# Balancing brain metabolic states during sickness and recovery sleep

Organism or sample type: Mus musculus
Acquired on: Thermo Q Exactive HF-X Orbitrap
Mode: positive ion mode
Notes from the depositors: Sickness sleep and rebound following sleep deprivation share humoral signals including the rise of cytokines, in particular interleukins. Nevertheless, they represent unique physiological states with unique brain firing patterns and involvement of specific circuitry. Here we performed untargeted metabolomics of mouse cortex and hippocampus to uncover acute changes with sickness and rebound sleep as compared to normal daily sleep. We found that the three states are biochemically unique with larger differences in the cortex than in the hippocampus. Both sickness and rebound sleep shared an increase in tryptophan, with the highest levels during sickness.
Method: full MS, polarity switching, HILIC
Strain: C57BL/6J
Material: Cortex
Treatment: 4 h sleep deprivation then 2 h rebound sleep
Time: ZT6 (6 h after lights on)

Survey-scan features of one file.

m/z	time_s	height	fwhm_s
257.1496	180	3.9e5	17
244.2269	180	3.5e5	12
198.1123	180	3.5e5	7
122.0600	180	3.1e5	22
74.0963	180	2.8e5	36
202.2059	181	2.3e6	8
657.2341	181	1.6e6	6
132.0655	181	6.3e5	10
83.0491	181	3.0e5	7
194.0845	182	5.5e6	6
380.2555	182	1.1e6	6
240.0712	182	4.4e5	13
212.0887	182	3.9e5	4
264.2682	182	3.2e5	7
378.2399	182	2.5e5	4
171.1127	183	3.8e6	50
715.4715	183	2.7e5	26
122.0811	184	1.7e6	61
196.1180	184	1.5e6	7
250.0932	184	6.3e5	7
90.0549	184	3.3e5	15
221.1211	185	3.8e6	19
202.1075	185	1.5e6	19
146.9803	185	4.5e5	98
220.1236	185	3.0e5	6
383.2170	185	2.5e5	99
113.0596	185	2.5e5	20
220.1434	185	2.5e5	19
184.0968	186	7.2e5	20
212.0891	186	3.8e5	10
328.2558	186	2.9e5	94
220.1117	186	2.8e5	9
202.1579	188	4.9e5	7
212.1009	189	5.1e5	70
212.1212	189	3.7e5	21
220.1241	189	3.4e5	14
220.1120	189	3.0e5	15
220.1455	189	2.8e5	16
242.0996	190	5.3e5	17
315.1580	190	3.4e5	56
246.1142	190	2.7e5	19
156.0767	190	2.6e5	10
85.0760	191	8.6e5	4
135.1015	192	2.8e6	9
194.0845	193	4.7e6	11
171.1490	193	3.1e5	76
339.3445	193	2.8e5	114
126.0219	194	2.6e5	18
219.0862	198	7.0e5	12
85.0760	199	2.6e6	5
337.1489	199	1.9e6	11
355.1594	199	1.4e6	11
103.0866	199	7.2e5	8
126.1026	199	6.3e5	3
246.1698	199	4.3e5	16
372.1860	199	4.2e5	11
171.0764	202	3.0e5	35
99.0440	203	2.5e5	14
113.0345	204	8.5e5	11
150.1125	204	7.4e5	18
212.0892	204	4.4e5	23
212.1195	204	3.7e5	11
144.0655	207	5.0e5	26
135.1015	208	2.9e6	33
85.0760	209	2.5e6	3
172.2059	209	1.3e6	14
103.0865	209	7.3e5	5
110.0712	209	6.3e5	6
162.0760	209	5.4e5	36
122.0712	209	4.0e5	10
76.0392	209	3.2e5	5
112.0869	210	7.6e5	10
126.1025	210	5.2e5	6
111.0916	210	2.4e5	10
326.3776	211	5.1e5	15
194.0845	212	4.5e6	20
489.3973	212	3.4e5	113
572.4877	212	2.5e5	114
396.0813	215	3.0e5	17
180.0324	218	3.9e5	14
134.1175	218	3.2e5	21
253.1278	221	3.7e5	14
111.0804	221	2.5e5	64
239.1387	224	4.3e6	8
111.0915	225	2.8e5	3
132.0654	226	4.8e5	18
212.0893	229	4.1e5	42
212.1192	229	3.7e5	14
159.0763	232	2.6e5	16
85.0759	233	1.8e6	5
98.0712	233	1.6e6	5
112.0868	233	9.8e5	5
110.0712	233	7.7e5	5
241.0581	233	2.9e5	14
232.1541	234	2.1e6	19
114.0549	234	5.0e5	29
212.1193	235	3.9e5	40
118.0861	237	3.9e6	8
171.1126	237	3.6e6	9
141.0657	237	2.0e6	17
139.0501	237	1.4e6	15
419.1305	237	3.2e5	11
213.0947	237	3.1e5	81
155.1065	237	2.7e5	85
114.0661	241	3.1e6	8
268.1195	241	3.0e5	16
268.0941	242	1.3e6	11
268.1383	242	1.3e6	11
268.1146	242	6.0e5	15
268.0893	242	4.4e5	8
212.0894	242	4.4e5	45
214.0990	242	4.2e5	104
194.0845	243	4.9e6	59
67.0247	243	2.1e6	5
390.0876	243	7.8e5	20
294.1000	243	5.0e5	17
119.0352	243	3.5e5	17
136.0583	243	2.9e5	10
269.1011	244	2.9e6	17
212.0893	244	5.2e5	50
332.3306	244	3.3e5	43
125.0960	244	2.9e5	125
118.0862	245	4.0e6	87
479.1912	245	3.0e6	19
372.0770	245	8.4e5	17
84.0555	245	5.8e5	12
136.0867	245	3.9e5	8
136.0485	245	3.8e5	19
163.0976	245	3.1e5	11
128.0817	245	2.9e5	14
85.0759	246	2.4e6	3
67.0249	246	2.0e6	16
268.1103	246	1.6e6	16
67.0253	246	1.6e6	11
110.0712	246	1.1e6	5
112.0868	246	1.0e6	5
103.0865	246	6.8e5	5
97.0760	246	5.5e5	7
122.0711	246	5.2e5	7
111.0916	246	4.8e5	7
268.1170	246	4.2e5	16
136.0646	246	3.7e5	17
212.0712	246	3.3e5	45
461.1806	246	2.9e5	16
137.0821	246	2.8e5	6
109.0759	246	2.7e5	5
268.1404	249	1.0e6	15
268.0700	249	1.0e6	19
137.0587	249	7.8e5	18
480.1946	249	6.1e5	19
268.0852	249	2.5e5	12
135.1015	250	2.9e6	7
270.1104	250	4.4e5	18
172.2058	251	1.4e6	12
136.0494	251	3.7e5	19
191.0854	251	2.9e5	177
320.2427	253	3.3e5	15
239.1388	254	4.2e6	64
171.1127	254	3.9e6	14
135.1015	254	3.0e6	15
85.0759	255	4.1e6	5
98.0712	255	2.2e6	5
99.0552	255	1.3e6	5
103.0865	255	1.1e6	6
112.0868	255	1.1e6	5
110.0712	255	8.5e5	5
97.0760	255	6.1e5	5
76.0392	255	5.3e5	7
101.0345	255	4.0e5	6
289.2481	255	3.2e5	10
184.1695	255	2.6e5	11
212.0902	258	3.9e5	12
412.1629	258	3.9e5	18
171.1127	260	4.2e6	9
258.1696	260	6.8e5	9
276.1802	260	5.8e5	14
115.0631	260	3.6e5	16
98.0713	261	2.1e6	5
85.0760	261	1.8e6	6
99.0553	261	1.3e6	5
199.0365	261	9.0e5	15
110.0713	261	7.2e5	5
103.0865	261	6.5e5	7
87.0553	261	3.7e5	7
420.1622	261	3.2e5	14
331.2221	262	2.8e5	11
114.0685	263	2.9e5	18
210.1143	264	1.1e6	9
209.1179	264	2.4e5	11
193.0879	266	2.6e5	8
71.0491	267	2.9e6	7
112.0869	267	1.2e6	5
101.0709	267	1.1e6	14
140.0818	267	9.8e5	9
122.0712	267	6.5e5	5
179.0927	267	5.8e5	3
136.0870	267	5.1e5	5
126.0662	267	4.4e5	11
152.0819	267	4.2e5	5
154.0975	267	3.6e5	11
